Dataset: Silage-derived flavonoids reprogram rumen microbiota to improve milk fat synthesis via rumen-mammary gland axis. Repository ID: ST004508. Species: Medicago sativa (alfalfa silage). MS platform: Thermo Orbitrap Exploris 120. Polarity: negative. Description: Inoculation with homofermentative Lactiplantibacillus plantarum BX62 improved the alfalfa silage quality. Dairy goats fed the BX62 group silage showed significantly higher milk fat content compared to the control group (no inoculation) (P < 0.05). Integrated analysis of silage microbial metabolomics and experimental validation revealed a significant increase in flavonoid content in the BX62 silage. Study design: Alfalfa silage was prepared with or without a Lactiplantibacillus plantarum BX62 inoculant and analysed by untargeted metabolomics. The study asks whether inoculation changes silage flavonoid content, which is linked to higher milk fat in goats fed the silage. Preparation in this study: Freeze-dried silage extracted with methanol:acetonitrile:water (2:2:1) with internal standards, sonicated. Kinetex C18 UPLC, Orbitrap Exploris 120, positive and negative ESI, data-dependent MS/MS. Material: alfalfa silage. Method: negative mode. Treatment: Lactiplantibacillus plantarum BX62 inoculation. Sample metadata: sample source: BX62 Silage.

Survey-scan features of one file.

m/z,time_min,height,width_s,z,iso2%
141.0164,0.05,6.4e6,5,-,-
141.0164,0.18,6.2e6,5,-,-
141.0164,0.24,6.1e6,4,-,-
141.0164,0.28,6.6e6,2,-,-
283.0273,0.31,3.1e6,2,1,14
184.8856,0.31,1.1e6,2,-,-
308.9306,0.31,1.1e6,2,-,-
379.0019,0.32,5.3e6,2,1,31
236.9911,0.32,3.9e6,2,1,16
348.9843,0.32,2.7e6,2,1,23
321.9641,0.32,2.4e6,3,1,59
313.0251,0.32,2.3e6,3,1,28
383.0276,0.32,1.7e6,2,1,29
425.0381,0.32,1.4e6,2,1,25
203.9988,0.32,1.1e6,3,-,-
332.9751,0.32,1.0e6,3,-,-
562.0045,0.32,1.2e6,2,-,-
588.0208,0.32,1.1e6,2,-,-
455.0359,0.32,1.1e6,2,-,-
418.9922,0.32,1.1e6,2,1,62
527.0240,0.33,5.2e6,2,1,28
601.0249,0.33,4.5e6,2,1,59
488.0210,0.33,2.5e6,2,1,47
729.0580,0.33,2.5e6,2,1,42
461.0032,0.33,2.4e6,2,1,88
687.0480,0.33,2.3e6,2,1,48
643.0359,0.33,2.3e6,2,1,57
627.0263,0.33,2.2e6,2,1,-
669.0362,0.33,2.1e6,2,1,40
686.0518,0.33,2.1e6,2,-,-
728.0601,0.33,2.0e6,2,-,-
543.0372,0.33,2.0e6,2,1,72
685.0526,0.33,1.9e6,2,-,-
563.0009,0.33,1.9e6,2,1,42
625.0272,0.33,1.8e6,2,-,-
561.0031,0.33,1.7e6,2,-,-
743.0381,0.33,1.6e6,2,1,89
626.0289,0.33,1.6e6,2,-,-
629.0562,0.34,8.1e6,2,1,24
525.0254,0.34,7.9e6,2,-,-
320.9609,0.34,7.4e6,2,-,-
628.0588,0.34,7.4e6,2,-,-
526.0268,0.34,5.5e6,2,-,-
401.0256,0.34,3.8e6,2,-,-
329.0201,0.34,3.7e6,2,1,29
420.9613,0.34,3.6e6,2,-,-
347.0305,0.34,3.0e6,2,-,-
316.0123,0.34,2.8e6,2,1,29
541.0128,0.34,2.6e6,2,-,-
727.0597,0.34,2.5e6,2,-,-
322.9573,0.34,2.3e6,2,-,-
683.0229,0.34,2.2e6,2,-,-
305.0184,0.34,1.8e6,2,-,-
403.0235,0.34,1.8e6,2,1,-
441.0126,0.34,1.8e6,2,1,-
402.0267,0.34,1.7e6,2,-,-
422.9589,0.34,1.6e6,2,-,-
174.0011,0.34,1.6e6,3,-,-
685.0147,0.34,1.6e6,2,-,-
542.0142,0.34,1.5e6,2,-,-
287.0094,0.34,1.5e6,2,-,-
274.0019,0.34,1.5e6,2,-,-
517.0001,0.34,1.5e6,2,1,-
483.0158,0.34,1.3e6,2,-,-
543.0112,0.34,1.3e6,2,-,-
306.9974,0.34,1.2e6,2,-,-
583.0246,0.34,1.1e6,2,-,-
447.0330,0.34,1.1e6,2,-,-
374.9890,0.34,1.1e6,2,-,-
187.0088,0.34,1.0e6,3,-,-
471.0311,0.34,1.0e6,2,-,-
429.1194,0.34,3.7e6,2,1,37
287.1084,0.34,3.3e6,2,1,-
335.0456,0.34,2.9e6,1,-,-
98.9554,0.34,2.7e6,2,-,-
322.9849,0.34,2.5e6,2,-,-
299.0011,0.34,2.5e6,2,1,34
238.9707,0.34,2.1e6,2,-,-
415.1039,0.34,2.0e6,2,-,-
273.0927,0.34,2.0e6,2,-,-
315.0377,0.34,1.9e6,2,-,-
399.0019,0.34,1.5e6,2,-,-
387.1085,0.34,1.2e6,2,-,-
373.0931,0.34,1.0e6,1,-,-
416.1057,0.34,9.8e5,1,-,-
243.0169,0.35,6.4e6,2,-,-
178.9774,0.35,6.1e6,2,-,-
373.0460,0.35,5.3e6,2,1,23
337.0761,0.35,4.1e6,2,-,-
501.1441,0.35,3.0e6,2,-,-
355.0865,0.35,2.0e6,2,-,-
276.9264,0.35,1.9e6,2,-,-
223.0449,0.35,1.8e6,2,-,-
298.9411,0.35,1.6e6,2,-,-
252.9366,0.35,1.6e6,2,-,-
295.9481,0.35,1.6e6,2,-,-
254.9337,0.35,1.5e6,2,-,-
311.9962,0.35,1.3e6,1,-,-
297.9450,0.35,1.3e6,2,-,-
177.9804,0.35,1.3e6,2,-,-
